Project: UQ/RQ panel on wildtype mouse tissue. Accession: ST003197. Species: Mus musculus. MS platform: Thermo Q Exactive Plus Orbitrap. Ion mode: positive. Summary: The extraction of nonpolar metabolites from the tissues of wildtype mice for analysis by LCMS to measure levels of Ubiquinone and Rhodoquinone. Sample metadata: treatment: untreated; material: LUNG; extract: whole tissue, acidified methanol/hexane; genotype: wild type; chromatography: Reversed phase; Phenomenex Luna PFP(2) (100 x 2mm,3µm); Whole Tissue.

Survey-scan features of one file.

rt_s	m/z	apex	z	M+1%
28	799.539	1.6e4	-	-
28	836.548	4.3e4	-	-
28	746.502	4.2e4	-	-
28	856.506	4.0e4	-	-
28	722.524	3.4e4	-	-
28	730.552	3.2e4	-	-
28	819.583	3.0e4	-	-
28	663.900	2.6e4	-	-
28	655.614	2.6e4	-	-
28	780.564	2.6e4	-	-
28	707.221	2.5e4	-	-
28	693.932	1.9e4	-	-
28	770.085	1.9e4	-	-
28	678.920	1.7e4	-	-
28	870.695	1.7e4	-	-
28	606.554	1.6e4	-	-
28	747.966	1.5e4	-	-
28	666.414	4.3e4	-	-
28	675.391	3.9e4	1	38
28	674.514	3.5e4	1	58
28	859.534	3.4e4	-	-
28	744.569	2.8e4	-	-
28	868.509	2.7e4	1	80
28	800.569	2.6e4	-	-
28	673.225	2.5e4	-	-
28	857.520	2.2e4	-	-
28	753.972	2.1e4	-	-
28	698.442	2.0e4	-	-
28	661.396	2.0e4	-	-
28	633.365	1.8e4	-	-
28	912.551	1.7e4	-	-
28	735.573	1.7e4	-	-
28	635.881	1.7e4	-	-
28	726.858	1.6e4	-	-
28	886.532	4.4e4	-	-
28	765.537	4.4e4	-	-
28	815.702	4.3e4	1	44
28	642.893	4.2e4	-	-
28	974.570	4.1e4	1	55
28	842.495	4.0e4	-	-
28	692.524	4.0e4	1	44
28	758.575	2.6e4	1	46
28	617.372	2.3e4	-	-
28	750.265	2.1e4	-	-
28	634.455	1.8e4	-	-
28	900.539	1.8e4	-	-
28	831.510	1.7e4	-	-
28	632.371	1.6e4	-	-
28	706.593	1.5e4	-	-
28	641.382	1.5e4	-	-
28	672.523	1.5e4	-	-
29	710.423	4.2e4	-	-
29	872.537	4.2e4	-	-
29	870.519	4.1e4	-	-
29	779.587	3.6e4	-	-
29	770.478	3.6e4	-	-
29	657.388	3.1e4	-	-
29	916.561	2.8e4	1	77
29	871.535	2.6e4	-	-
29	610.528	2.4e4	-	-
29	673.825	2.2e4	-	-
29	754.446	2.2e4	-	-
29	960.585	2.2e4	-	-
29	626.062	2.1e4	-	-
29	928.776	1.9e4	-	-
29	634.898	1.7e4	-	-
29	753.080	1.6e4	-	-
29	858.703	1.6e4	-	-
29	608.052	1.5e4	-	-
29	635.383	4.4e4	-	-
29	796.552	2.9e4	-	-
29	639.396	2.7e4	-	-
29	830.500	2.0e4	-	-
29	618.149	1.9e4	-	-
29	717.852	1.8e4	-	-
29	638.900	1.7e4	-	-
29	660.252	1.6e4	-	-
29	631.362	4.3e4	-	-
29	947.662	3.9e4	-	-
29	832.509	3.4e4	-	-
29	989.662	3.3e4	-	-
29	601.522	2.7e4	1	46
29	686.074	2.7e4	-	-
29	722.513	2.4e4	-	-
29	699.445	2.0e4	-	-
29	655.408	1.9e4	-	-
29	997.668	4.1e4	-	-
29	613.344	3.5e4	-	-
29	995.651	2.2e4	-	-
29	745.430	2.1e4	-	-
29	802.573	1.6e4	-	-
29	876.542	1.6e4	-	-
29	930.388	3.0e4	-	-
29	800.558	2.0e4	-	-
29	823.315	1.9e4	-	-
29	739.552	3.8e4	-	-
29	808.499	2.1e4	-	-
29	645.401	1.5e4	-	-
29	710.301	1.6e4	-	-
30	836.526	4.0e4	1	59
